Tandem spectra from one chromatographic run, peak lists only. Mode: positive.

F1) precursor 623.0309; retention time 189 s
(287.947, 7);(289.946, 9);(291.939, 5);(311.951, 6);(331.952, 14);(351.956, 9)
(371.967, 6);(391.978, 6);(393.972, 28);(395.973, 5);(413.975, 18);(415.970, 16)
(416.965, 6);(455.984, 24);(475.993, 25);(477.932, 8);(477.988, 42);(539.906, 5)
(540.005, 100);(541.007, 16);(558.017, 43);(623.032, 94)

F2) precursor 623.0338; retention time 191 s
(289.941, 13);(290.927, 5);(311.946, 6);(331.956, 15);(351.956, 8);(352.947, 7)
(353.957, 6);(373.965, 7);(393.971, 22);(395.963, 6);(413.976, 19);(415.974, 18)
(455.985, 19);(457.972, 6);(475.996, 24);(477.990, 43);(478.980, 5);(540.005, 100)
(541.002, 13);(558.014, 36);(559.018, 6);(623.030, 92)

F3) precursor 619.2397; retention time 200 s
(255.111, 43);(256.113, 9);(283.106, 10);(289.943, 8);(291.940, 5);(301.114, 36)
(319.106, 6);(331.958, 8);(333.951, 7);(351.962, 12);(353.960, 7);(393.966, 21)
(413.977, 15);(415.977, 16);(455.988, 19);(475.996, 25);(477.990, 42);(494.007, 5)
(539.900, 9);(540.004, 100);(541.012, 9);(558.014, 33)

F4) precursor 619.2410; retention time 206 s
(227.117, 4);(241.096, 6);(255.112, 100);(256.114, 16);(257.127, 5);(283.108, 12)
(301.117, 72);(302.118, 14);(393.973, 5);(413.981, 3);(415.971, 3);(475.992, 6)
(477.989, 7);(540.002, 19);(558.013, 7)

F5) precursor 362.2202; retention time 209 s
(133.087, 11);(150.055, 14);(154.088, 10);(166.084, 12);(239.079, 15);(241.097, 31)
(255.114, 46);(259.106, 13);(261.128, 15);(269.091, 16);(273.122, 20);(283.107, 30)
(285.087, 10);(287.104, 23);(287.140, 24);(301.115, 33);(315.111, 12);(319.089, 16)
(319.138, 100);(320.122, 11);(320.152, 11);(333.148, 15)

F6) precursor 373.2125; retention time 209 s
(126.061, 5);(133.086, 6);(148.080, 5);(152.068, 30);(166.087, 8);(194.035, 4)
(194.081, 100);(195.091, 6);(229.066, 4);(241.099, 4);(246.109, 6);(246.126, 8)
(254.095, 6);(255.115, 6);(287.137, 4);(290.113, 6);(315.145, 4);(341.121, 4)
(342.119, 4);(346.177, 8);(371.157, 11);(371.244, 6)

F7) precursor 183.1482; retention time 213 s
(96.046, 5);(106.077, 4);(110.054, 5);(112.088, 5);(114.066, 4);(116.045, 3)
(119.061, 4);(124.007, 8);(124.049, 69);(125.053, 10);(125.110, 5);(126.063, 17)
(127.052, 3);(138.068, 17);(138.998, 4);(139.045, 8);(139.074, 100);(140.078, 14)
(148.075, 4);(152.082, 6);(153.085, 7);(166.109, 3)

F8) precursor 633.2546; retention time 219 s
(227.115, 3);(241.098, 5);(255.112, 100);(256.116, 18);(257.128, 5);(283.106, 13)
(301.117, 74);(302.119, 11)

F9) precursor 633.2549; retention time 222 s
(227.119, 4);(241.098, 7);(255.112, 100);(256.115, 16);(257.122, 6);(283.107, 25)
(284.108, 4);(301.116, 76);(302.120, 14)

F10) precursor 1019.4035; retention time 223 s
(301.116, 8);(323.099, 42);(324.100, 7);(325.103, 3);(355.124, 100);(356.126, 19)
(357.142, 12)

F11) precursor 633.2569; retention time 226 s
(227.115, 4);(241.097, 5);(255.112, 100);(256.117, 14);(257.124, 6);(283.106, 17)
(284.109, 4);(301.117, 75);(302.119, 12)

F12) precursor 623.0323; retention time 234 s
(287.945, 4);(289.942, 8);(290.924, 5);(291.939, 4);(329.958, 5);(331.953, 9)
(349.963, 4);(351.961, 11);(353.953, 5);(393.972, 22);(413.980, 16);(415.974, 16)
(455.988, 23);(457.985, 5);(475.993, 23);(477.990, 43);(478.994, 5);(540.005, 100)
(541.011, 12);(558.017, 34);(559.017, 4);(623.032, 92)

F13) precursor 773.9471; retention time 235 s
(126.021, 17);(337.252, 10);(355.262, 9);(462.267, 41);(463.270, 13);(480.277, 100)
(481.279, 32);(482.278, 9);(498.287, 14);(499.293, 5)

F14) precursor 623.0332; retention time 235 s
(269.936, 6);(289.943, 8);(309.953, 5);(329.960, 5);(331.950, 11);(351.962, 9)
(352.947, 5);(353.956, 5);(393.968, 24);(395.968, 5);(413.975, 16);(415.970, 15)
(455.987, 21);(457.982, 8);(475.997, 23);(477.987, 40);(478.988, 5);(540.006, 99)
(541.008, 10);(558.018, 36);(559.024, 5);(623.032, 100)

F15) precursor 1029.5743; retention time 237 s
(126.021, 6);(335.234, 14);(337.252, 12);(353.245, 5);(460.251, 41);(461.254, 12)
(462.265, 100);(463.269, 29);(464.277, 21);(465.283, 5);(478.261, 61);(479.266, 18)
(480.276, 60);(481.279, 17);(482.280, 6);(496.272, 59);(497.276, 16);(498.286, 37)
(499.289, 11);(514.282, 34);(515.286, 10);(516.296, 19)

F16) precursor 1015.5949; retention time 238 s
(337.252, 16);(338.255, 4);(460.247, 4);(462.265, 100);(463.269, 31);(464.270, 14)
(465.276, 3);(480.277, 39);(481.281, 12);(482.278, 4);(498.287, 22);(499.290, 6)
(516.297, 7)

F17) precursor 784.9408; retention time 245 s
(319.242, 4);(337.252, 19);(338.257, 7);(395.256, 4);(413.263, 7);(462.265, 100)
(463.269, 33);(464.265, 9);(480.277, 45);(481.280, 13);(482.268, 4);(484.245, 4)
(498.283, 24);(499.290, 7);(502.259, 9);(503.269, 3);(516.301, 10);(520.270, 24)
(521.269, 5);(538.282, 99);(539.285, 28);(540.274, 7)

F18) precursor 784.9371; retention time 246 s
(337.251, 21);(338.252, 6);(395.257, 4);(413.266, 9);(462.266, 100);(463.272, 29)
(464.268, 10);(465.270, 3);(480.275, 48);(481.282, 14);(482.274, 4);(484.245, 4)
(498.290, 26);(499.295, 9);(502.256, 6);(516.301, 9);(520.271, 21);(521.271, 7)
(538.280, 92);(539.286, 30);(540.282, 9)

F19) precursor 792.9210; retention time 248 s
(337.195, 4);(337.249, 19);(338.255, 8);(462.266, 100);(463.271, 26);(464.266, 7)
(480.278, 37);(481.281, 13);(482.280, 6);(498.287, 13);(499.290, 3);(500.209, 11)
(501.223, 5);(516.295, 5);(518.226, 6);(538.286, 8);(554.246, 5);(555.254, 3)

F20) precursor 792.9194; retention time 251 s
(319.245, 4);(337.253, 24);(338.260, 7);(381.303, 4);(462.264, 100);(463.271, 37)
(464.273, 8);(465.270, 5);(480.277, 62);(481.281, 22);(482.278, 6);(498.287, 31)
(499.291, 9);(500.212, 9);(500.294, 4);(504.313, 11);(516.297, 11);(517.305, 4)
(518.232, 6);(520.270, 5);(538.280, 16);(539.288, 5)

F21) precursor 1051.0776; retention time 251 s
(337.252, 9);(461.271, 6);(462.166, 4);(462.267, 90);(463.271, 32);(464.280, 21)
(465.278, 6);(480.277, 92);(481.279, 32);(482.282, 14);(483.288, 5);(498.287, 100)
(499.293, 34);(500.289, 11);(502.295, 4);(504.313, 13);(516.297, 60);(517.300, 20)
(518.298, 10);(520.267, 8);(538.280, 13);(968.640, 4)

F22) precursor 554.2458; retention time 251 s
(126.022, 24);(149.134, 20);(159.118, 29);(161.132, 37);(185.133, 28);(187.149, 22)
(199.147, 42);(201.166, 20);(213.164, 20);(250.107, 21);(253.196, 33);(377.268, 23)
(379.305, 27);(457.299, 21);(457.333, 38);(475.336, 41);(476.340, 23);(502.302, 27)
(504.309, 30);(518.303, 20);(536.229, 21);(554.249, 100)

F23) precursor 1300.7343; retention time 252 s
(462.265, 55);(464.270, 77);(465.256, 16);(465.291, 15);(480.277, 41);(482.290, 52)
(483.291, 17);(498.235, 24);(498.287, 100);(499.278, 26);(500.231, 15);(500.311, 30)
(502.303, 13);(504.304, 23);(516.301, 40);(517.314, 18);(518.294, 17);(997.587, 16)
(999.603, 28);(1000.605, 18);(1015.600, 15);(1016.569, 15)

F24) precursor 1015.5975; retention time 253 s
(337.252, 15);(338.254, 4);(462.266, 100);(463.268, 27);(464.281, 92);(465.285, 30)
(466.282, 9);(480.276, 44);(481.283, 13);(482.291, 16);(483.291, 6);(498.287, 23)
(499.289, 7);(500.296, 5);(516.297, 7);(522.284, 7);(523.288, 3)

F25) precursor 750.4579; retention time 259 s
(339.268, 3);(464.281, 100);(465.285, 32);(466.284, 10);(482.292, 13);(483.296, 4)

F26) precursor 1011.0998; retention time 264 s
(462.267, 15);(463.272, 3);(464.174, 3);(464.282, 100);(465.285, 30);(466.284, 9)
(480.277, 13);(482.292, 43);(483.295, 12);(484.280, 3);(498.286, 12);(500.303, 14)
(501.304, 4);(504.277, 5);(516.298, 7);(522.285, 66);(523.290, 21);(524.281, 6)
(999.602, 8);(1000.607, 6)

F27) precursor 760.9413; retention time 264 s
(148.004, 4);(337.252, 3);(339.266, 4);(462.268, 9);(464.281, 100);(465.285, 35)
(466.277, 8);(480.268, 4);(482.290, 16);(483.293, 4);(486.262, 19);(487.271, 7)
(504.274, 26);(505.280, 8);(522.285, 50);(523.288, 15);(524.285, 5)

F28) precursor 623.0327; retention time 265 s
(269.936, 6);(289.942, 8);(290.928, 5);(291.939, 5);(329.956, 6);(331.954, 14)
(333.953, 5);(351.958, 10);(373.965, 5);(393.972, 29);(395.967, 5);(413.976, 17)
(415.970, 16);(455.988, 22);(457.981, 9);(475.992, 26);(477.990, 39);(478.990, 6)
(540.005, 100);(541.010, 14);(558.018, 33);(623.030, 85)

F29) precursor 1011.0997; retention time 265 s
(462.267, 12);(463.269, 3);(464.281, 100);(465.285, 32);(466.284, 10);(480.276, 11)
(482.291, 48);(483.297, 13);(484.296, 6);(498.287, 12);(500.301, 19);(501.310, 4)
(504.271, 6);(516.297, 6);(522.284, 67);(523.288, 23);(524.285, 7);(999.600, 10)
(1000.606, 7);(1001.603, 4)

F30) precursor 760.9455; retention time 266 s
(126.019, 3);(462.266, 6);(464.282, 100);(465.285, 34);(466.283, 8);(480.276, 3)
(482.291, 13);(483.294, 5);(486.263, 21);(487.268, 8);(500.302, 3);(504.275, 22)
(505.279, 8);(522.286, 48);(523.287, 16);(524.284, 4)

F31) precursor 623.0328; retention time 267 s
(287.947, 5);(289.938, 7);(291.937, 6);(329.960, 5);(331.952, 13);(349.959, 4)
(351.961, 8);(353.957, 6);(373.963, 6);(393.972, 24);(395.966, 5);(413.975, 15)
(415.972, 15);(455.987, 21);(457.982, 8);(475.992, 23);(477.989, 40);(478.994, 5)
(540.007, 100);(541.007, 13);(558.016, 32);(623.030, 95)

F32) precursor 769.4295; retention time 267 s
(201.166, 4);(208.063, 4);(339.268, 4);(464.283, 100);(465.284, 36);(466.281, 9)
(482.293, 9);(483.290, 3);(502.232, 4);(522.283, 5)

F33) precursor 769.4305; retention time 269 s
(339.264, 4);(464.283, 100);(465.212, 3);(465.286, 30);(466.286, 11);(467.286, 3)
(482.295, 10);(502.228, 6);(522.282, 4)

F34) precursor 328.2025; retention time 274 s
(111.102, 4);(117.071, 20);(118.073, 4);(132.083, 5);(147.080, 29);(151.080, 4)
(153.067, 6);(194.128, 8);(196.144, 12);(226.140, 5);(240.110, 8);(241.116, 4)
(253.124, 21);(254.088, 6);(254.130, 13);(255.121, 7);(268.115, 4);(268.181, 10)
(269.167, 4);(296.175, 100);(297.178, 24);(328.201, 9)

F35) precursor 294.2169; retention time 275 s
(259.069, 6);(262.191, 4);(264.049, 13);(279.073, 100)

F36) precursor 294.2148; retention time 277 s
(210.081, 3);(239.059, 4);(259.066, 5);(262.190, 4);(264.049, 13);(264.204, 9)
(279.073, 100)

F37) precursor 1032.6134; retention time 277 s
(339.263, 3);(399.324, 5);(417.335, 4);(464.281, 100);(465.285, 34);(466.283, 10)
(482.292, 22);(483.298, 7);(500.305, 14);(501.306, 5);(965.513, 4)

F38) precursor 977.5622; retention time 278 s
(335.235, 4);(339.267, 5);(353.247, 9);(426.301, 8);(444.312, 5);(460.249, 5)
(464.281, 100);(465.284, 32);(466.284, 9);(478.261, 70);(479.264, 20);(480.265, 6)
(480.335, 3);(482.297, 12);(483.298, 4);(500.304, 4)

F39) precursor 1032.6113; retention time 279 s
(399.324, 5);(417.336, 5);(464.283, 100);(465.286, 34);(466.285, 8);(482.288, 18)
(483.296, 6);(500.306, 14);(501.302, 5);(522.287, 3)

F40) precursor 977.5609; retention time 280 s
(335.236, 4);(339.264, 5);(353.247, 6);(460.250, 6);(464.281, 100);(465.285, 31)
(466.279, 9);(478.261, 68);(479.266, 19);(480.264, 6);(482.291, 11);(500.299, 4)

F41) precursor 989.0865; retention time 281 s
(464.281, 100);(465.286, 33);(466.287, 9);(478.263, 46);(479.262, 14);(480.262, 5)
(482.292, 47);(483.294, 14);(500.304, 52);(501.308, 14);(502.309, 6);(522.279, 3)

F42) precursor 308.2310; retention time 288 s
(95.083, 6);(109.095, 6);(126.064, 11);(138.062, 11);(140.083, 6);(146.105, 5)
(164.081, 11);(166.163, 4);(168.180, 3);(178.096, 7);(194.081, 5);(194.190, 4)
(196.175, 4);(209.201, 6);(248.174, 4);(249.180, 3);(252.206, 9);(276.206, 100)
(277.210, 23);(278.223, 11);(306.237, 5);(308.230, 14)

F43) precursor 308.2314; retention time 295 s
(95.081, 16);(96.080, 10);(109.097, 11);(110.067, 8);(126.066, 13);(138.068, 28)
(139.075, 8);(140.075, 10);(149.024, 34);(150.022, 7);(164.076, 9);(196.144, 9)
(199.981, 8);(231.099, 8);(250.186, 14);(268.191, 18);(269.037, 8);(276.204, 100)
(277.211, 14);(278.224, 42);(306.263, 11);(308.232, 53)

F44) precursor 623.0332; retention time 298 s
(125.988, 5);(204.974, 5);(269.934, 5);(287.948, 5);(289.941, 8);(311.939, 5)
(329.963, 5);(331.955, 15);(351.961, 7);(393.972, 26);(413.980, 13);(415.972, 16)
(416.960, 5);(455.986, 23);(457.981, 10);(475.992, 23);(477.990, 45);(478.986, 6)
(540.006, 100);(541.011, 14);(558.013, 38);(623.031, 94)

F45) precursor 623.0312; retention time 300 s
(287.935, 5);(289.945, 7);(309.122, 6);(331.955, 16);(351.961, 9);(353.929, 4)
(371.963, 5);(373.957, 5);(393.970, 24);(394.963, 4);(395.967, 7);(413.978, 10)
(415.970, 15);(455.988, 21);(457.983, 7);(475.992, 27);(477.990, 41);(478.978, 5)
(540.004, 100);(541.006, 10);(558.013, 35);(623.032, 86)

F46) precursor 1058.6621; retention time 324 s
(441.333, 12);(442.334, 4);(459.343, 9);(481.297, 4);(506.329, 100);(507.332, 35)
(508.331, 11);(524.341, 10);(525.344, 3);(539.300, 5)

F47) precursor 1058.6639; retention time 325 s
(441.332, 12);(442.335, 4);(459.343, 11);(504.312, 4);(506.328, 100);(507.333, 34)
(508.332, 9);(524.340, 11);(525.344, 3);(539.300, 5)

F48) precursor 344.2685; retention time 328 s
(95.087, 3);(105.071, 7);(124.050, 17);(138.064, 15);(139.031, 4);(139.072, 100)
(140.081, 42);(141.084, 4);(145.105, 3);(149.025, 5);(152.082, 33);(166.098, 4)
(184.071, 3);(187.154, 4);(208.148, 18);(211.206, 4);(222.156, 3);(276.213, 6)
(278.064, 11);(282.281, 12);(310.041, 3);(344.273, 6)

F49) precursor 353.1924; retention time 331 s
(103.074, 6);(107.082, 6);(114.068, 7);(126.066, 10);(128.071, 7);(182.122, 5)
(214.126, 4);(236.230, 4);(249.228, 10);(273.222, 7);(279.276, 5);(291.234, 5)
(292.278, 7);(293.285, 6);(309.244, 6);(319.216, 5);(320.268, 100);(321.271, 36)
(323.269, 9);(334.284, 6);(351.285, 5);(353.192, 58)

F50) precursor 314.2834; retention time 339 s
(105.070, 1);(132.075, 1);(149.012, 1);(160.110, 2);(186.129, 1);(200.133, 1)
(201.149, 1);(223.031, 1);(223.065, 7);(225.043, 18);(226.044, 4);(227.020, 2)
(246.995, 1);(267.186, 1);(281.054, 1);(283.032, 3);(284.029, 1);(299.037, 1)
(299.066, 1);(312.191, 3);(312.289, 1);(314.284, 100)

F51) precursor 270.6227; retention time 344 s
(125.024, 16);(136.932, 28);(153.091, 12);(154.939, 15);(162.956, 6);(172.949, 22)
(173.132, 10);(181.084, 9);(183.093, 7);(190.962, 100);(192.958, 31);(202.062, 8)
(208.974, 19);(210.963, 14);(213.117, 9);(216.983, 8);(226.078, 7);(228.978, 70)
(230.981, 10);(234.990, 7);(246.989, 26);(251.987, 9)

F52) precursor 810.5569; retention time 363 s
(104.108, 5);(131.068, 17);(133.084, 100);(134.088, 7);(147.082, 11);(175.097, 26)
(177.111, 65);(178.116, 9);(184.073, 19);(185.074, 6);(191.103, 5);(209.117, 8)
(219.121, 10);(221.139, 13);(247.212, 7);(273.218, 14);(327.203, 6);(343.211, 6)
(485.268, 5);(522.360, 8);(544.320, 9);(810.562, 7)

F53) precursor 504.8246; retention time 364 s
(133.084, 100);(147.078, 38);(177.113, 62);(184.074, 23);(191.110, 24);(199.096, 24)
(221.137, 25);(239.151, 42);(283.174, 37);(305.148, 30);(349.181, 37);(361.269, 34)
(365.301, 71);(393.209, 39);(437.235, 47);(445.266, 40);(451.232, 31);(459.251, 64)
(460.247, 30);(481.265, 53);(495.249, 25);(503.301, 28)

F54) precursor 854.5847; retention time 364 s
(131.068, 23);(133.084, 100);(149.094, 9);(175.094, 38);(177.112, 75);(184.073, 30)
(191.107, 18);(193.118, 13);(209.116, 9);(219.124, 23);(221.092, 10);(221.130, 25)
(239.148, 8);(247.206, 17);(273.223, 21);(283.177, 9);(289.212, 9);(291.221, 10)
(317.244, 9);(327.153, 9);(339.276, 15);(854.584, 24)

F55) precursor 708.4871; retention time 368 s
(121.065, 20);(133.086, 65);(147.079, 25);(149.097, 13);(165.091, 25);(177.112, 45)
(184.074, 68);(185.078, 21);(186.079, 8);(191.105, 9);(209.122, 11);(221.138, 13)
(233.191, 67);(234.191, 12);(259.206, 10);(275.236, 7);(277.215, 100);(278.217, 23)
(283.172, 8);(321.244, 16);(691.457, 12);(708.492, 14)

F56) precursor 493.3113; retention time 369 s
(104.108, 2);(121.068, 1);(125.001, 1);(127.026, 1);(133.083, 2);(147.082, 1)
(155.068, 2);(171.065, 1);(173.090, 1);(184.073, 18);(191.105, 1);(199.096, 1)
(216.103, 1);(232.092, 1);(233.187, 2);(243.124, 1);(259.117, 1);(381.183, 1)
(421.218, 1);(491.239, 1);(491.295, 3);(493.312, 100)

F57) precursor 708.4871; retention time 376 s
(121.064, 18);(133.085, 47);(147.079, 30);(149.093, 8);(165.091, 32);(177.113, 29)
(184.073, 80);(185.077, 23);(186.078, 7);(191.105, 8);(193.121, 6);(209.116, 15)
(221.137, 9);(233.188, 100);(234.194, 16);(259.204, 10);(277.215, 96);(278.219, 21)
(321.240, 12);(691.452, 8);(692.462, 6);(708.484, 14)

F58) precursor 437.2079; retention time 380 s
(149.024, 13);(195.013, 33);(204.018, 22);(223.044, 11);(241.002, 38);(251.076, 17)
(259.013, 13);(271.085, 30);(279.050, 11);(283.085, 14);(297.064, 100);(298.068, 13)
(315.073, 52);(316.080, 10);(353.125, 38);(354.131, 8);(371.008, 21);(371.140, 8)
(389.018, 15);(409.190, 32);(427.067, 24);(427.199, 8)

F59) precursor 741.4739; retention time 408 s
(184.073, 1);(306.252, 1);(738.441, 1);(739.449, 1);(741.476, 100)

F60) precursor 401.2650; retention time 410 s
(101.061, 3);(119.085, 5);(131.082, 4);(133.101, 4);(137.040, 5);(147.118, 5)
(149.017, 3);(163.100, 4);(167.024, 5);(173.132, 3);(185.036, 3);(197.127, 3)
(201.155, 3);(203.175, 3);(253.189, 4);(256.002, 4);(343.195, 7);(344.195, 7)
(361.198, 3);(399.276, 6);(399.305, 6);(401.264, 100)

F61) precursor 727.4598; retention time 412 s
(146.982, 2);(184.074, 2);(377.263, 2);(401.266, 1);(542.491, 6);(543.490, 3)
(666.479, 5);(667.487, 2);(725.445, 32);(725.565, 1);(727.459, 100)

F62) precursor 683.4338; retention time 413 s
(184.074, 1);(301.144, 1);(401.267, 1);(402.272, 1);(403.277, 1);(597.326, 1)
(681.418, 19);(683.434, 100)

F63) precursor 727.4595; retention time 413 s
(146.983, 1);(184.075, 2);(542.491, 7);(543.494, 3);(666.481, 6);(667.481, 3)
(725.444, 43);(725.558, 1);(727.459, 100)

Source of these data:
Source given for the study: animalia
MS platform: maXis
Preparation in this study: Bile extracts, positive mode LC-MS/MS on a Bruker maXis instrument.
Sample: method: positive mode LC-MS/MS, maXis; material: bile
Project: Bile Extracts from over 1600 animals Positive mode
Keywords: Bile Acids, Animals, Bile Salts
